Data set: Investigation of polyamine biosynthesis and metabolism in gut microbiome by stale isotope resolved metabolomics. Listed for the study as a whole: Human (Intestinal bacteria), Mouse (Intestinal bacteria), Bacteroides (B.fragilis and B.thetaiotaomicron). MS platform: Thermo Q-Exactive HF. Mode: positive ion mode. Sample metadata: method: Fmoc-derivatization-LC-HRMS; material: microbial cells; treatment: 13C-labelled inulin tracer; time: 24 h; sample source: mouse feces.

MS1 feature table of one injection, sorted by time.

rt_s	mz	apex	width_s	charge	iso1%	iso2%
610	101.0600	4.0e6	3	-	-	-
610	89.0601	3.0e6	4	-	-	-
611	102.1281	4.4e6	1	-	-	-
612	101.0600	3.7e6	2	-	-	-
615	102.1279	4.4e6	2	-	-	-
615	88.1125	4.1e6	4	-	-	-
616	99.0807	4.8e6	3	-	-	-
617	85.0652	7.0e5	23	-	-	-
619	88.1125	4.4e6	5	-	-	-
620	99.5125	9.3e5	74	-	-	-
620	99.0807	5.1e6	5	1	7	-
620	323.2110	7.6e5	5	1	25	-
620	205.1583	6.5e5	7	1	25	-
622	88.0761	6.9e5	23	-	-	-
622	130.1205	1.4e6	2	-	-	-
623	131.1560	2.4e6	2	-	-	-
623	130.1989	1.7e6	3	-	-	-
624	204.1379	1.6e6	6	1	16	-
625	114.0915	2.2e6	5	-	-	-
625	130.1188	1.9e6	2	-	-	-
625	131.1560	2.3e6	3	-	-	-
627	99.0807	4.9e6	2	-	-	-
627	89.0601	2.9e6	1	-	-	-
627	102.1279	4.0e6	1	-	-	-
628	99.0807	4.4e6	2	-	-	-
628	235.1687	7.0e5	7	-	-	-
629	88.1125	4.6e6	4	-	-	-
629	102.1279	4.6e6	7	-	-	-
629	101.0599	3.3e6	6	-	-	-
629	114.0914	2.3e6	78	-	-	-
630	99.0807	4.6e6	4	-	-	-
631	258.2423	6.9e5	12	-	-	-
632	191.0851	5.2e6	6	1	18	-
632	88.1125	4.2e6	4	-	-	-
632	89.0601	2.9e6	8	-	-	-
633	130.1646	4.6e6	2	-	-	-
633	104.0496	1.4e6	2	-	-	-
635	85.0652	6.2e5	32	-	-	-
636	99.0808	3.9e6	2	-	-	-
636	131.1567	1.9e6	1	-	-	-
638	88.1125	4.8e6	3	-	-	-
639	592.2506	6.3e5	5	-	-	-
639	101.0599	3.2e6	7	-	-	-
640	131.1559	2.8e6	13	-	-	-
640	591.2479	1.4e6	6	-	-	-
640	88.1125	4.7e6	2	-	-	-
641	98.5123	7.5e5	7	-	-	-
642	102.1279	4.2e6	5	-	-	-
642	99.0807	4.2e6	5	-	-	-
642	130.1185	1.8e6	2	-	-	-
642	130.1727	6.0e5	4	-	-	-
643	88.1125	4.5e6	3	-	-	-
643	130.1205	1.8e6	2	-	-	-
643	81.0704	1.3e6	33	-	-	-
643	130.1702	6.8e5	9	-	-	-
643	130.1459	6.7e5	5	-	-	-
643	101.0600	2.9e6	9	-	-	-
646	88.1125	5.0e6	5	-	-	-
647	356.2787	6.7e5	6	-	-	-
647	130.1985	1.8e6	3	-	-	-
647	277.1792	1.1e6	6	1	22	-
648	207.1740	6.3e5	6	-	-	-
650	312.2527	1.7e6	7	1	24	-
650	88.1125	4.4e6	4	-	-	-
652	101.0599	2.6e6	1	-	-	-
653	102.1281	3.9e6	2	-	-	-
653	104.0497	1.3e6	2	-	-	-
654	131.1560	2.7e6	6	-	-	-
654	80.0500	1.7e6	32	-	-	-
654	89.0601	2.1e6	3	-	-	-
655	88.1125	4.7e6	6	-	-	-
655	101.0600	2.7e6	4	-	-	-
656	130.1184	1.9e6	3	-	-	-
657	102.1280	4.6e6	5	-	-	-
657	130.1205	1.6e6	2	-	-	-
657	130.1986	1.9e6	5	-	-	-
657	330.2995	9.2e5	5	1	27	-
658	487.2557	9.5e5	5	1	33	-
658	465.2739	4.7e6	5	1	36	6
658	88.1125	4.7e6	2	-	-	-
658	102.1279	4.4e6	4	-	-	-
659	101.0599	2.7e6	4	-	-	-
659	124.0868	9.5e5	96	-	-	-
660	259.1899	7.5e5	8	-	-	-
661	88.1125	4.7e6	3	1	7	-
661	79.0547	8.4e5	19	-	-	-
662	104.0496	1.0e6	3	-	-	-
662	89.0601	2.0e6	11	1	5	-
664	177.1635	6.9e5	6	-	-	-
664	88.1126	4.3e6	2	-	-	-
664	101.0599	2.5e6	9	-	-	-
665	88.1125	5.1e6	6	-	-	-
666	131.1566	2.7e6	2	-	-	-
666	568.4557	6.5e5	5	1	38	-
668	150.0265	1.7e6	3	-	-	-
668	80.0500	1.6e6	15	-	-	-
669	89.0601	1.9e6	2	-	-	-
671	303.1800	1.0e6	7	1	9	-
671	102.1280	4.2e6	2	-	-	-
672	89.0601	1.9e6	7	-	-	-
672	116.0528	1.0e6	31	-	-	-
673	104.0496	7.9e5	3	-	-	-
674	121.0283	1.4e6	7	-	-	-
674	88.1125	4.7e6	6	-	-	-
675	130.1187	2.3e6	5	-	-	-
675	102.1281	4.4e6	3	-	-	-
675	130.2002	1.4e6	2	-	-	-
675	130.1207	1.4e6	1	-	-	-
676	130.1984	2.0e6	3	-	-	-
677	88.1125	4.7e6	4	-	-	-
677	107.0493	4.0e6	3	-	-	-
677	102.1279	4.6e6	8	-	-	-
678	131.1559	2.8e6	2	-	-	-
679	99.0807	2.7e6	5	-	-	-
679	101.0599	2.3e6	36	-	-	-
679	104.0496	6.4e5	1	-	-	-
679	88.1125	4.9e6	3	-	-	-
680	107.0493	3.9e6	9	-	-	-
680	130.1988	2.0e6	6	-	-	-
681	130.1544	5.2e6	6	-	-	-
683	130.1189	2.0e6	5	-	-	-
683	99.0807	2.5e6	9	-	-	-
683	534.2459	7.5e5	5	-	-	-
684	533.2425	1.8e6	5	-	-	-
685	102.1279	4.4e6	3	-	-	-
686	88.1125	5.1e6	4	-	-	-
686	130.1991	1.9e6	5	-	-	-
687	102.1281	3.9e6	3	-	-	-
689	102.1279	4.4e6	4	-	-	-
689	104.0496	6.0e5	7	-	-	-
689	536.2171	2.2e6	6	-	-	-
690	537.2204	7.8e5	6	-	-	-
691	80.0500	1.5e6	69	-	-	-
691	88.1125	5.1e6	6	-	-	-
693	102.1280	4.6e6	3	-	-	-
693	99.0807	2.2e6	8	-	-	-
697	495.1907	7.0e5	5	-	-	-
697	88.1125	4.9e6	4	-	-	-
698	131.1567	2.3e6	1	-	-	-
700	131.1559	3.0e6	4	-	-	-
701	99.0807	1.9e6	12	-	-	-
702	88.1125	5.2e6	5	1	7	-
703	107.0493	3.1e6	19	-	-	-
703	128.1433	3.7e6	1	-	-	-
705	131.1559	3.0e6	12	-	-	-
706	130.1988	2.1e6	4	-	-	-
708	130.1185	2.2e6	2	-	-	-
709	102.1279	4.6e6	8	-	-	-
709	88.1125	5.2e6	3	-	-	-
710	130.1208	1.5e6	2	-	-	-
710	130.1994	2.3e6	3	-	-	-
711	102.1279	4.1e6	2	-	-	-
713	131.1564	2.5e6	3	-	-	-
714	130.1994	2.0e6	4	-	-	-
714	130.1174	8.5e5	2	-	-	-
715	130.1698	9.9e5	3	-	-	-
715	130.1973	1.0e6	1	-	-	-
717	88.1126	5.0e6	2	-	-	-
719	102.1279	5.0e6	6	-	-	-
719	131.1559	3.0e6	4	-	-	-
719	107.0493	1.8e6	2	-	-	-
721	130.1993	2.1e6	2	-	-	-
722	102.1281	4.1e6	1	-	-	-
724	130.1996	2.3e6	3	1	9	-
725	124.0868	1.1e6	69	-	-	-
727	130.1712	8.6e5	2	-	-	-
730	131.1559	3.1e6	1	-	-	-
730	114.0915	1.3e6	97	-	-	-
731	131.1562	3.1e6	5	-	-	-
734	424.3619	6.3e5	7	1	30	-
734	88.1126	4.9e6	2	-	-	-
735	380.3362	8.5e5	8	-	-	-
737	336.3101	1.4e6	7	1	20	-
737	319.2837	1.8e6	7	1	26	-
737	609.2222	7.8e5	5	1	37	-
738	102.1279	4.4e6	3	-	-	-
738	275.2576	2.2e6	7	-	-	-
739	130.1185	2.2e6	3	-	-	-
739	300.2891	1.0e6	7	-	-	-
741	284.3303	7.0e5	1	-	-	-
742	130.1182	2.1e6	2	-	-	-
743	131.1559	3.6e6	7	-	-	-
743	88.1126	4.4e6	2	-	-	-
744	130.1192	2.4e6	2	1	11	-
746	130.1995	2.2e6	4	-	-	-
747	130.1199	2.0e6	2	-	-	-
747	130.1718	6.8e5	10	-	-	-
748	130.1977	1.8e6	3	-	-	-
748	102.1279	4.1e6	1	-	-	-
748	130.1187	2.0e6	2	-	-	-
751	102.1279	5.0e6	7	-	-	-
753	102.1280	3.8e6	2	-	-	-
753	130.1983	2.4e6	5	-	-	-
754	80.0500	1.5e6	56	-	-	-
756	102.1281	4.1e6	2	-	-	-
757	88.1125	5.1e6	1	-	-	-
757	102.1279	4.5e6	5	-	-	-
758	131.1565	2.7e6	2	-	-	-
759	102.1279	4.5e6	3	-	-	-
768	482.4039	6.6e5	8	-	-	-
